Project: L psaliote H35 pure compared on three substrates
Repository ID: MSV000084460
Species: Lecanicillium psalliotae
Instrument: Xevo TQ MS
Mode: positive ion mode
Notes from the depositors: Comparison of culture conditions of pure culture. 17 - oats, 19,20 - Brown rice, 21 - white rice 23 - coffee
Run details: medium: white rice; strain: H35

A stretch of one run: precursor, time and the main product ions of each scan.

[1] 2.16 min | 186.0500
m/z|norm. int.
82.0628|31
95.0741|17
98.9967|16
100.0734|14
101.0125|25
102.0135|25
102.9586|64
112.1099|85
113.0993|49
125.0723|14
127.0175|19
129.0543|27
130.1225|36
133.1075|17
138.0910|14
145.0013|100
145.9809|32
146.0082|26
146.0621|22
146.9975|14
147.0794|32
148.9816|19
149.0485|23
150.0873|30
151.1450|55
167.0090|20
169.0408|19
172.0914|24

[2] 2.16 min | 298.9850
m/z|norm. int.
140.9628|15
154.0437|14
172.9324|21
173.8736|17
177.0556|28
181.9863|30
191.0125|25
211.0199|16
213.0954|17
213.9581|31
216.9018|15
225.0385|17
233.9250|23
240.0857|55
257.0280|27
257.0961|17
259.0370|20
265.0328|17
266.0707|14
268.9860|16
281.0539|30
281.0665|13
282.0512|15
282.0935|56
282.9435|19
283.0816|17
283.0990|100
284.1060|27

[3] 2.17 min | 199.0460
m/z|norm. int.
60.9892|3
63.0021|5
70.0625|3
72.9867|8
78.9992|4
88.9801|4
97.0776|2
106.9922|71
113.9647|2
116.9762|100
117.0580|11
117.9388|3
125.0718|7
138.9602|3
140.9565|6
153.1014|31
154.1095|4
157.0046|3
157.0384|2
158.0032|77
158.9622|6
158.9991|4
161.0103|2
181.0862|4
181.0998|22
181.9815|4
182.0779|3

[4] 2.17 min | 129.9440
m/z|norm. int.
86.0220|35
128.0459|28
128.0590|100

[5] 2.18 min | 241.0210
m/z|norm. int.
110.0617|22
124.8946|42
139.0311|23
141.9644|19
142.9049|100
142.9590|30
156.0279|43
158.8960|34
168.0307|30
168.1403|28
173.0353|24
179.0470|25
179.9972|23
183.9370|64
184.8967|23
198.0440|17
198.9792|17
199.0193|54
200.0531|63
201.0279|46
201.9981|24
202.0418|39
202.9183|18
203.0147|23
204.9539|45
205.0402|48
222.0861|17
225.0386|21

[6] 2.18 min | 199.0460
m/z|norm. int.
63.0017|4
72.9857|6
78.9968|9
88.9817|6
95.0847|2
97.0051|2
106.9922|41
116.9773|100
117.0523|3
117.0772|2
117.1178|4
125.0725|6
128.0327|3
141.9604|2
153.0947|7
153.1032|6
158.0042|51
158.9659|3
159.0190|7
160.9839|2
180.1073|3
181.0978|6
184.0800|2
184.1759|2

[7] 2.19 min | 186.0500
m/z|norm. int.
67.0500|12
93.0714|15
95.0878|51
97.9732|22
99.0264|15
103.9836|14
104.9507|15
109.0999|28
112.1154|20
120.9639|43
121.0236|12
127.0632|16
130.1273|19
138.9883|13
141.0023|23
143.9337|19
143.9799|36
144.0289|65
145.0060|100
145.1003|13
145.9998|19
147.0299|12
147.0745|12
151.1561|21
158.0420|24
170.0594|16
171.0247|19
171.0711|33

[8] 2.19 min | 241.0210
m/z|norm. int.
114.9991|18
124.9377|15
127.0361|24
154.9753|17
159.0204|17
165.9267|49
169.1365|27
170.0336|18
175.0231|34
175.1152|23
175.9691|16
181.0596|26
182.0444|44
183.9310|55
196.9459|26
198.9847|40
199.0173|100
199.0599|19
200.0489|59
201.0434|16
204.1144|22
204.9524|32
222.0822|26
223.0156|16
223.0264|21
225.0590|26
226.1078|18
226.1608|22

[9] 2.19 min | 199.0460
m/z|norm. int.
60.9859|5
63.0002|4
72.9851|10
78.9957|3
88.9802|3
96.9593|3
102.0949|3
106.9935|58
107.0606|2
116.9774|100
138.9603|2
140.9476|4
158.0029|50
158.9642|2
161.0149|2
181.9824|3
183.0270|5

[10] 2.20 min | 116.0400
m/z|norm. int.
92.0426|100

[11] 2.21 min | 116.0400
m/z|norm. int.
84.0819|100
89.0333|13
89.0415|82
102.0124|30

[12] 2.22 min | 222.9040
m/z|norm. int.
93.0690|7
95.9792|12
97.9695|100
114.9616|13
124.8952|8
127.0388|8
141.9587|27
142.0026|8
142.9095|40
142.9621|6
156.1291|7
160.9614|21
165.0510|7
165.9271|7
166.9624|9
180.0603|6
181.0162|7
183.0107|9
183.0228|10
183.0619|9
183.9305|45
183.9398|18
185.0030|7
185.9159|6
194.0334|7
204.9507|6
206.0112|8
207.0401|8
